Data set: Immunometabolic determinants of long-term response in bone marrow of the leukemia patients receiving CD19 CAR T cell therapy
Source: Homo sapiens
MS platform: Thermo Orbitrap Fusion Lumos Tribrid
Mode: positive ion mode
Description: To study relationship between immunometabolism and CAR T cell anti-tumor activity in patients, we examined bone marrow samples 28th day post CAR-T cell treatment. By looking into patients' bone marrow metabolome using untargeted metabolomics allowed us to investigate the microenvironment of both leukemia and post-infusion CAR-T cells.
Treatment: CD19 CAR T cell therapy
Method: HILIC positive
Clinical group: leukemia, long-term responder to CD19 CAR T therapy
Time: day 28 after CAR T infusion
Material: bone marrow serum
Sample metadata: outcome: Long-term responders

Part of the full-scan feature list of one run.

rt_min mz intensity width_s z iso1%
8.68 159.077 2.1e7 3 1 7
8.68 113.071 2.0e6 3 1 7
8.68 373.181 1.9e6 3 1 15
8.69 220.067 4.9e6 4 1 6
8.91 133.061 4.0e6 2 1 5
8.91 262.129 3.4e6 2 - -
8.95 84.044 4.9e6 2 1 10
8.95 156.077 6.5e7 11 1 0
8.95 148.060 6.1e7 3 1 6
8.95 170.092 1.6e7 7 - -
8.95 110.071 1.4e7 11 1 5
8.95 130.050 1.4e7 3 1 5
8.95 157.080 4.4e6 11 1 5
8.95 192.024 3.4e6 2 1 5
8.95 102.055 2.7e6 3 - -
8.99 203.150 2.0e7 6 1 9
9.00 178.059 2.6e6 12 1 6
9.02 272.018 5.2e6 15 1 9
9.05 111.055 3.7e6 15 - -
9.06 134.045 2.4e6 4 1 4
9.08 110.071 8.2e6 4 - -
9.10 188.139 4.7e7 4 1 9
9.10 143.118 2.0e6 4 1 7
9.13 388.230 5.2e6 3 1 15
9.14 174.124 2.3e7 3 1 7
9.14 175.144 2.6e6 3 1 7
9.15 187.071 7.6e6 2 1 7
9.15 205.082 5.1e6 2 1 7
9.15 227.064 2.1e6 2 1 6
9.17 161.128 9.7e6 4 1 7
9.17 189.160 3.0e6 7 1 9
9.19 276.119 2.1e7 2 1 11
9.19 298.101 4.5e6 2 1 10
9.21 189.135 4.7e6 4 1 7
9.25 282.058 3.3e6 3 1 9
9.26 197.101 3.6e6 3 1 8
9.27 175.119 1.9e8 3 1 6
9.27 176.116 2.5e6 4 1 6
9.28 130.097 9.7e6 5 1 5
9.28 127.098 2.4e6 2 1 7
9.30 147.113 8.1e7 3 1 7
9.30 130.086 3.4e7 3 1 6
9.30 84.081 1.7e7 2 1 6
9.31 102.091 4.2e6 5 1 6
9.32 84.081 1.0e7 2 1 10
9.35 133.097 4.6e7 5 1 0
9.35 116.071 4.4e7 5 1 6
9.35 115.087 1.2e7 4 1 6
9.35 134.100 2.5e6 5 1 3
9.39 115.087 6.2e6 2 - -
9.39 304.162 2.5e6 3 1 10
9.39 276.156 2.6e6 3 1 12
9.43 298.053 1.3e7 3 1 8
9.43 320.035 4.2e6 3 1 8
9.45 241.031 2.8e7 5 1 6
9.45 263.013 4.3e6 6 1 5
9.50 370.074 3.1e6 3 1 14
9.80 183.062 2.2e6 12 - -
9.81 165.051 4.3e7 12 1 2
9.81 124.024 1.2e7 12 1 14
9.81 142.035 1.0e7 12 1 4
9.81 184.046 8.4e6 12 1 11
9.81 284.047 5.4e6 9 1 24
9.81 307.063 4.4e6 9 1 31
9.81 166.052 4.4e6 12 1 13
9.81 267.048 2.3e6 13 1 27
9.82 266.036 7.6e6 9 1 27
10.16 155.974 3.2e6 117 - -
10.63 199.001 4.4e6 120 - -
10.75 158.012 2.2e6 34 - -
10.82 158.013 2.6e6 5 - -
10.91 158.012 3.0e6 5 - -
10.98 140.002 1.6e7 58 1 5
10.98 181.029 8.6e6 61 1 6
10.98 158.012 3.1e6 7 - -
10.98 180.979 2.8e6 58 1 5
10.99 200.023 3.7e6 59 - -
11.03 297.991 2.2e6 45 - -
11.26 158.013 2.9e6 7 - -
11.37 158.012 2.5e6 25 - -
11.67 235.181 6.2e6 294 - -
11.67 195.123 3.8e6 152 1 9
11.67 217.105 1.9e6 132 - -
14.95 269.099 3.0e6 74 - -
14.96 278.139 2.1e6 101 1 17
14.96 125.107 2.1e6 30 - -
14.97 264.160 4.2e7 137 1 16
14.98 252.020 2.9e6 54 - -
